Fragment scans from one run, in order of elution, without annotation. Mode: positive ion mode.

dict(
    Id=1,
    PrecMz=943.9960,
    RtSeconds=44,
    mz=np.array([152.0548,176.1324,177.1038,224.0600,247.9245,288.0435,291.0669,368.9451,396.8829,473.7899,516.8219,550.4448,594.9792,637.3856,639.9211,652.2960,656.8082,697.3003,716.0541,725.0868,735.5463,755.8411,779.0195,779.9681,799.2691,839.6144,840.4506,849.7770,851.8046,868.8456,902.0239,933.5732,939.6601,940.9884,943.9967]),
    y=np.array([7,8,6,11,6,5,8,8,5,4,5,6,7,5,7,4,5,4,7,4,3,7,4,4,6,4,7,6,8,5,5,4,5,13,100])
)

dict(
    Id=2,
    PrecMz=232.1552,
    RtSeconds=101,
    mz=np.array([85.0298,98.9764,115.0785,136.9345,140.0665,145.0197,162.9686,173.0842,203.1315,208.9829,216.1292,232.1523]),
    y=np.array([18,4,7,4,11,4,4,7,4,4,4,100])
)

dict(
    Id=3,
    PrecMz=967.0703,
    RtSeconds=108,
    mz=np.array([190.9538,245.0110,247.9386,258.0528,265.9425,297.9307,303.9975,341.9319,433.9446,433.9856,474.9355,505.5121,516.8264,544.8376,545.9598,654.8335,671.5607,675.9825,677.9892,700.2592,735.7865,769.7671,789.9853,823.9636,858.7992,869.9119,870.3962,909.2065,921.7913,922.0120,922.2955,923.0056,924.0330,924.0881,939.5709,962.9268]),
    y=np.array([3,3,7,3,3,3,3,6,4,3,3,4,3,5,4,3,4,6,9,4,5,6,5,5,5,5,3,4,3,100,4,26,10,4,3,3])
)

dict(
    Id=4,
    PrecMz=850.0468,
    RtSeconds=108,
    mz=np.array([159.1298,175.9877,223.0682,228.9108,245.9453,248.9138,256.9321,266.9243,276.9812,299.9272,328.9632,337.9373,342.9163,441.9715,476.8387,482.0224,549.5684,583.9906,625.3231,634.9013,635.9529,655.9968,662.6738,662.8634,668.4470,675.9894,677.9528,706.3524,745.3965,802.9550,807.9355,807.9979,809.0117,810.0156,848.1751,850.0390]),
    y=np.array([4,7,8,5,5,9,5,4,6,10,5,5,6,4,5,4,4,5,4,4,4,5,4,4,5,8,4,5,4,4,7,100,19,9,4,49])
)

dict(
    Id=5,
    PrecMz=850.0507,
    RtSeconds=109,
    mz=np.array([161.0328,167.0727,229.9260,249.9003,277.9769,308.9807,319.9371,329.9725,344.9767,353.0240,357.9542,384.9104,397.2186,430.3151,451.9568,462.8709,498.8879,518.9803,523.9507,563.9691,597.3772,616.7486,620.5731,635.9636,655.9605,676.8346,693.9855,694.0175,730.9216,760.5072,807.8431,808.0034,808.8517,809.0029,810.1398,850.0406]),
    y=np.array([8,5,7,6,6,7,7,8,7,6,6,8,6,6,7,5,7,7,8,8,6,5,8,6,5,8,6,7,6,9,7,100,8,18,7,39])
)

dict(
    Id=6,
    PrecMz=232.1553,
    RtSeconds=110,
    mz=np.array([83.8717,85.0304,86.0330,143.0051,145.1039,173.0851,174.0834,203.0250,215.2035,218.1367,218.9697,232.1572]),
    y=np.array([2,33,10,3,2,15,3,3,2,3,2,100])
)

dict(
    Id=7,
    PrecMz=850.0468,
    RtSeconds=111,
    mz=np.array([165.9437,226.9342,236.9659,238.9509,245.9421,362.3368,384.9277,412.9295,451.9640,452.9506,532.9769,534.9941,543.9568,544.9775,549.3617,560.0096,563.9144,563.9902,567.7250,581.0274,601.9438,607.1512,655.9822,663.8894,676.0075,693.9760,694.0154,695.9786,736.8738,739.8488,766.4670,806.7578,808.0048,808.4656,809.0075,850.0514]),
    y=np.array([6,4,4,5,5,5,7,5,4,4,5,6,12,8,6,4,4,9,6,6,6,8,4,4,7,4,4,5,5,5,4,4,100,4,22,30])
)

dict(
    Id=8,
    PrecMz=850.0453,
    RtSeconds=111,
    mz=np.array([140.0674,146.8180,175.9915,215.9742,221.9549,245.9365,246.9262,247.9276,299.9307,315.8214,339.9348,359.9502,371.9614,433.9211,451.9457,452.9460,471.9684,474.9479,523.9547,543.9497,550.4227,565.8271,568.1108,602.9222,618.8074,655.9891,667.4961,675.9714,677.0068,805.7498,807.0648,807.8941,808.0034,809.0554,809.9993,850.0500]),
    y=np.array([5,5,10,8,6,7,4,5,4,4,8,6,4,5,4,5,4,7,4,6,5,5,4,5,5,5,5,9,5,4,5,8,100,5,4,21])
)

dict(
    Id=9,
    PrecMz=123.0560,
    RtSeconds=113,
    mz=np.array([86.9659,88.9514,123.0575]),
    y=np.array([8,8,100])
)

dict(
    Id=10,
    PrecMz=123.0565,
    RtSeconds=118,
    mz=np.array([106.0368,123.0553]),
    y=np.array([5,100])
)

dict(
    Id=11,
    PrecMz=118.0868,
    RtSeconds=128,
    mz=np.array([116.9643,117.0758,118.0881,118.1233]),
    y=np.array([15,5,100,6])
)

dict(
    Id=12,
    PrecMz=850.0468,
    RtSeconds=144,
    mz=np.array([171.9988,210.9628,224.0155,224.1890,234.9674,235.9700,245.9357,250.0760,255.2189,266.9284,299.9260,341.1898,348.9761,429.9534,451.9590,494.8142,526.0118,585.0123,599.4896,630.9587,656.1718,656.9739,659.3271,675.9914,693.9961,695.0620,727.7947,764.4166,807.9294,807.9997,808.7069,808.9197,808.9912,810.0377,817.0916,850.0405]),
    y=np.array([8,5,5,12,8,10,6,5,5,5,13,5,5,6,9,5,5,6,6,7,5,6,5,7,5,5,6,7,20,100,5,5,19,5,5,47])
)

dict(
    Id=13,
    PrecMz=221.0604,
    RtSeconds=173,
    mz=np.array([119.0506,149.0140,172.1346,185.0886,186.0890,187.0923,221.0608]),
    y=np.array([5,4,6,15,33,8,100])
)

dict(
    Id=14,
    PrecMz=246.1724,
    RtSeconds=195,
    mz=np.array([85.0293,86.0985,87.0708,116.0725,121.0599,144.1045,149.0591,150.0653,183.0171,187.1012,198.0676,210.0437,211.1063,246.1741]),
    y=np.array([35,19,5,10,11,7,25,12,8,47,12,7,8,100])
)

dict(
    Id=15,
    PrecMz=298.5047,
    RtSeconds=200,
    mz=np.array([83.0627,84.0468,120.0814,121.0883,123.0575,125.0686,125.1126,139.1436,151.0469,166.0782,169.1008,178.9678,190.1144,192.0954,197.0966,198.1071,214.1321,233.1519,254.1168,255.1431,264.1801,270.1782,271.1514,277.1716,283.1078,283.8331,286.1835,286.2262,288.0724]),
    y=np.array([24,16,100,14,16,22,15,14,20,28,18,16,15,15,20,34,24,20,15,18,22,21,16,54,17,17,17,16,14])
)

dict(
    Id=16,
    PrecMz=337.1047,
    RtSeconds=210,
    mz=np.array([117.1063,120.0789,121.0389,134.1663,143.1225,149.0892,165.1629,166.0737,172.0182,173.0238,185.1113,190.0436,211.1272,244.1364,246.9996,250.1523,254.1550,255.1431,256.1111,298.1851,299.2281,303.9577,313.2080,317.6899,320.6928,326.1786,334.8543,335.2034,337.1050]),
    y=np.array([8,8,7,6,6,6,6,9,8,7,7,8,5,6,7,7,7,7,5,9,7,6,7,7,8,5,7,7,100])
)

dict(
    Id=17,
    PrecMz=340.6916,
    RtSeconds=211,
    mz=np.array([75.0636,84.0464,120.0813,128.1063,136.0806,140.0786,155.0839,166.0870,169.1256,173.1057,173.1290,177.0841,180.1097,183.1258,185.1002,201.1246,202.1151,215.1457,235.1514,239.1166,240.1800,253.1214,258.1529,266.1553,288.2062,323.0341,324.1712,336.7007,338.8724,340.6931]),
    y=np.array([4,6,11,3,3,4,3,29,3,11,28,3,3,6,4,13,3,4,3,3,3,4,10,3,4,3,4,3,4,100])
)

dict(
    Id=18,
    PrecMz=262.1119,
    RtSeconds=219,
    mz=np.array([79.0550,86.0068,120.0786,134.0216,147.0615,153.1372,158.1016,168.9755,180.1037,188.0271,196.9865,199.8771,216.1077,217.1006,224.0502,230.1709,234.9845,241.0330,250.9492,262.1135]),
    y=np.array([10,9,16,10,8,10,10,13,8,8,8,5,8,12,7,5,11,13,7,100])
)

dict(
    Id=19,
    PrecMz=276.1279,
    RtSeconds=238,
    mz=np.array([76.0213,86.0992,93.0655,94.0742,101.0429,107.0878,109.0789,120.0953,125.0088,132.0136,135.0762,136.1151,137.0946,143.1127,151.0580,153.0739,153.0910,154.1227,155.1064,159.0695,162.0513,168.9920,172.1346,177.1008,179.9260,184.1184,212.1137,213.0934,213.1156,223.0622,230.1262,231.0468,258.1207,258.7562,259.0975,276.1259]),
    y=np.array([3,2,3,3,2,2,3,4,3,7,4,2,3,3,8,2,3,8,3,4,2,2,7,3,3,2,18,2,2,2,13,3,9,4,2,100])
)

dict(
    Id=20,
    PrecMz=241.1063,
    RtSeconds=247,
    mz=np.array([111.9845,120.0820,140.8786,170.9125,177.0010,179.9988,181.0848,181.1228,195.1431,200.9127,241.1032]),
    y=np.array([12,11,6,8,5,11,8,10,11,9,100])
)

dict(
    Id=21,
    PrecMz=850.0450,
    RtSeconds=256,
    mz=np.array([155.0891,183.1132,227.1000,238.9555,240.1403,244.1267,245.9325,247.9285,254.9613,432.9576,466.2874,474.2241,481.7446,496.0676,504.1968,535.1632,536.5162,547.5222,563.9838,566.9489,590.0508,627.8162,633.8658,657.9808,675.9870,788.1326,794.1016,799.3389,807.9963,809.0060,833.3641,836.0724,846.4067,847.1424,848.2614,850.0515]),
    y=np.array([4,6,10,5,5,5,4,5,5,5,5,5,6,6,5,5,6,7,5,6,6,5,6,4,10,6,5,6,100,27,5,5,7,5,5,28])
)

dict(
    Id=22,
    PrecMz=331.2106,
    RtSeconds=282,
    mz=np.array([76.0385,127.1080,128.0052,140.0697,149.0592,156.0688,161.0092,165.9690,185.0902,200.0718,201.0193,202.9529,216.0070,219.1371,228.0728,231.0519,247.0692,258.0888,259.0841,263.9927,271.1257,283.0057,283.9862,284.9468,297.1891,312.1110,315.1065,328.9227,329.0757,329.1290,329.1984,331.2119]),
    y=np.array([6,7,7,4,15,5,3,5,2,8,5,3,5,4,5,6,5,2,4,4,5,3,5,7,5,6,5,3,4,12,9,100])
)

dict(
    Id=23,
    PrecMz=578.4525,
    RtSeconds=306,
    mz=np.array([129.0987,151.0719,154.0887,159.1285,178.1383,184.0603,188.0249,199.1445,223.0104,226.0806,244.0906,248.2215,256.2028,355.0141,378.1189,380.0454,381.3002,382.1461,389.8796,398.8259,416.3244,448.3469,462.3650,475.2958,481.3448,482.2079,499.1876,499.3450,509.2511,520.3237,531.5865,541.7741,548.4905,560.4565,576.4456,578.4512]),
    y=np.array([3,2,3,4,2,2,3,2,2,3,3,3,3,3,3,3,3,2,2,2,3,12,3,3,4,2,3,4,3,3,3,4,3,3,2,100])
)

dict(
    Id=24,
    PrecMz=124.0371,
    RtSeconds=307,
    mz=np.array([80.0513,124.0395]),
    y=np.array([78,100])
)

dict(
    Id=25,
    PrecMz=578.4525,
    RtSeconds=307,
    mz=np.array([116.0715,133.0787,136.0664,152.0257,173.1321,188.1703,209.1355,225.1648,231.0971,286.1485,320.0822,327.1338,355.2662,356.2680,368.9651,372.2302,384.0707,415.1162,448.3400,452.2286,480.2816,481.2856,486.2032,498.2950,500.7833,505.2542,514.2672,516.3071,542.2889,542.4381,544.7532,557.7883,569.6131,572.9182,576.3315,578.4523]),
    y=np.array([5,4,4,4,10,5,6,4,4,4,4,6,5,4,6,4,4,4,4,4,6,5,5,7,5,5,4,7,5,7,6,5,5,4,6,100])
)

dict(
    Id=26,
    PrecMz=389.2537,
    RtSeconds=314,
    mz=np.array([85.0264,95.0857,101.0559,149.0293,149.9827,153.1302,191.0779,210.9475,217.1153,218.1212,242.0854,245.0777,257.1085,258.9260,270.1480,282.9435,285.0842,292.9916,310.9345,319.1485,328.0235,346.9536,349.2502,351.2243,353.2210,355.0442,356.1497,369.1004,370.2079,375.1597,376.1187,380.9930,386.9339,387.1999,387.2397,389.2531]),
    y=np.array([5,6,5,8,9,6,5,4,6,7,5,6,4,5,4,4,6,6,7,6,6,5,5,6,6,4,4,5,6,7,8,7,4,7,26,100])
)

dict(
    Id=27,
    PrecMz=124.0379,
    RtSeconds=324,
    mz=np.array([84.9604,102.9492,102.9709,106.0347,107.0285,124.0390]),
    y=np.array([19,12,8,12,6,100])
)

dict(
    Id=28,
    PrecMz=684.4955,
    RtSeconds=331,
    mz=np.array([94.8759,140.1039,158.1042,163.0763,185.0967,206.1236,231.1183,268.1208,268.9504,276.2137,277.9299,314.1425,361.1842,443.2760,448.3499,449.3534,452.2893,455.8063,461.4114,462.3539,485.8233,486.2000,578.0486,580.1832,589.1103,612.1556,615.9151,626.1935,645.4510,648.4040,656.8531,666.4787,669.5529,675.2037,682.4824,684.4902]),
    y=np.array([7,6,7,6,6,14,6,7,7,6,6,8,6,8,10,8,8,8,6,6,9,9,6,6,8,9,7,7,9,6,7,7,8,7,8,100])
)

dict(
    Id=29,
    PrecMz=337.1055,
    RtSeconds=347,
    mz=np.array([123.0417,142.0356,159.1154,167.0640,181.0996,221.1035,233.0726,265.1024,265.7187,266.9686,289.1113,291.1974,297.0206,316.9335,326.1733,334.9255,335.0512,335.1047,335.2195,335.2541,337.1059]),
    y=np.array([10,14,10,8,7,9,8,9,5,7,6,7,7,7,10,5,9,7,19,14,100])
)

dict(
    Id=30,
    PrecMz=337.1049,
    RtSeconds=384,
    mz=np.array([99.0815,111.0816,128.9882,139.0151,149.1246,174.9135,177.0140,190.9878,200.1640,217.0956,227.0613,240.1390,243.0227,244.1506,256.0298,263.0038,272.2054,274.9069,278.1438,279.2054,283.1286,287.1515,291.0091,292.2158,296.1989,297.0994,301.2220,321.1199,330.7003,334.1718,335.1519,335.1804,335.2352,337.1066]),
    y=np.array([8,11,8,14,14,12,7,10,6,13,12,8,7,15,9,7,10,8,11,13,9,12,8,11,8,16,10,8,7,8,10,8,22,100])
)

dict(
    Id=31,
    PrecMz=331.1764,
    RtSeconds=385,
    mz=np.array([105.0192,113.0607,149.0617,149.1003,177.9804,188.9606,193.0768,239.0206,250.9695,265.1049,276.9991,285.0291,288.1634,288.9612,293.0192,309.6636,310.1718,314.2714,329.1938,329.2313]),
    y=np.array([10,100,12,8,10,4,8,4,6,15,5,7,4,6,12,6,7,8,5,5])
)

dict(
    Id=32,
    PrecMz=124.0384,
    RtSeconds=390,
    mz=np.array([78.0350,84.9612,113.9658,124.0413]),
    y=np.array([17,20,17,100])
)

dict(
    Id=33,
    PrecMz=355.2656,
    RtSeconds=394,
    mz=np.array([80.9488,95.0542,104.0165,107.0898,121.1023,133.0992,137.1370,142.0779,149.0081,159.1205,160.1281,165.1155,181.1300,199.1478,211.0219,211.1582,222.1474,227.1848,239.1808,245.9738,247.1708,249.0894,259.1756,271.1292,278.9445,294.1178,294.2425,297.9456,298.3063,309.2113,313.2067,321.1839,335.2222,342.1506,349.1382,355.2680]),
    y=np.array([9,7,7,12,9,12,10,8,8,19,10,16,8,12,13,13,11,8,7,8,10,9,7,9,9,8,8,11,13,8,11,8,9,14,11,100])
)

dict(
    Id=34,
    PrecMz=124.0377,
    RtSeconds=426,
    mz=np.array([80.0499,92.0986,113.9621,124.0393]),
    y=np.array([79,31,18,100])
)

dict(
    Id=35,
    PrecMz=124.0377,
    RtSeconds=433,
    mz=np.array([84.9564,93.0727]),
    y=np.array([100,72])
)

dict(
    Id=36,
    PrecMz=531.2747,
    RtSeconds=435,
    mz=np.array([111.0448,119.0864,120.0900,133.0658,135.0810,263.1284,307.1181,397.2010,411.1813,531.2745]),
    y=np.array([2,100,9,14,4,14,2,6,3,23])
)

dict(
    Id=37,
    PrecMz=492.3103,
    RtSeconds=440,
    mz=np.array([80.9481,104.1080,124.9990,146.9827,167.0233,184.0749,229.1448,233.1624,244.9728,254.0778,254.1023,275.0081,285.2432,301.2011,305.2094,311.1390,318.2113,328.0225,345.0437,369.1989,410.8311,418.1696,428.8638,431.1568,431.2325,432.2185,437.2108,440.8092,460.1728,469.1384,473.3536,489.1397,490.2916,490.3687,490.3907,492.3036]),
    y=np.array([7,33,7,26,9,68,8,9,7,8,9,7,29,14,7,11,8,7,7,10,9,11,8,8,18,13,10,9,8,7,7,8,100,7,7,54])
)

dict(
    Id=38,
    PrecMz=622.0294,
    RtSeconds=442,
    mz=np.array([119.0917,135.0819,179.1383,243.1069,244.8981,247.9357,267.9437,268.9473,285.9584,287.9377,290.9232,349.9649,350.0193,351.9689,359.2648,373.9656,383.3366,411.8503,413.9774,431.9760,435.2670,475.9991,477.9871,489.1975,497.1516,535.1105,540.0126,543.3120,557.9962,558.6688,560.9917,583.4319,602.3410,619.4027,620.5034,622.0300]),
    y=np.array([4,5,5,4,3,4,7,4,4,4,3,3,4,4,4,5,4,3,4,3,3,14,5,3,3,4,7,4,4,3,4,3,5,9,5,100])
)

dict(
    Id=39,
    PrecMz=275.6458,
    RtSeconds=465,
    mz=np.array([83.0842,86.1034,107.0711,118.9865,136.9353,137.1336,150.0129,186.0803,191.0013,192.9611,198.9716,214.9364,218.1365,219.0675,219.2096,225.0203,234.0554,240.0880,252.1120,255.9883,256.0132,259.2110,266.7881,267.1545,270.9722,273.0014]),
    y=np.array([41,71,49,43,58,37,37,30,46,30,30,55,34,43,55,29,42,100,43,46,32,37,29,43,36,34])
)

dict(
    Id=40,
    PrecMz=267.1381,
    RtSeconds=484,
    mz=np.array([81.0694,83.0869,98.9879,104.1087,118.9209,119.9300,136.9326,148.0333,162.9397,167.0464,172.9517,181.0310,184.0729,213.0080,216.9785,228.9802,237.9348,240.0183,240.1046,246.9889,254.1258,258.0451]),
    y=np.array([10,6,14,12,14,6,7,13,8,9,8,10,39,7,7,29,6,7,100,7,7,7])
)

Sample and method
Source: Mus musculus
MS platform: Bruker impact HD (Q-TOF)
Time: embryonic day 17.5
Material: colon
Title: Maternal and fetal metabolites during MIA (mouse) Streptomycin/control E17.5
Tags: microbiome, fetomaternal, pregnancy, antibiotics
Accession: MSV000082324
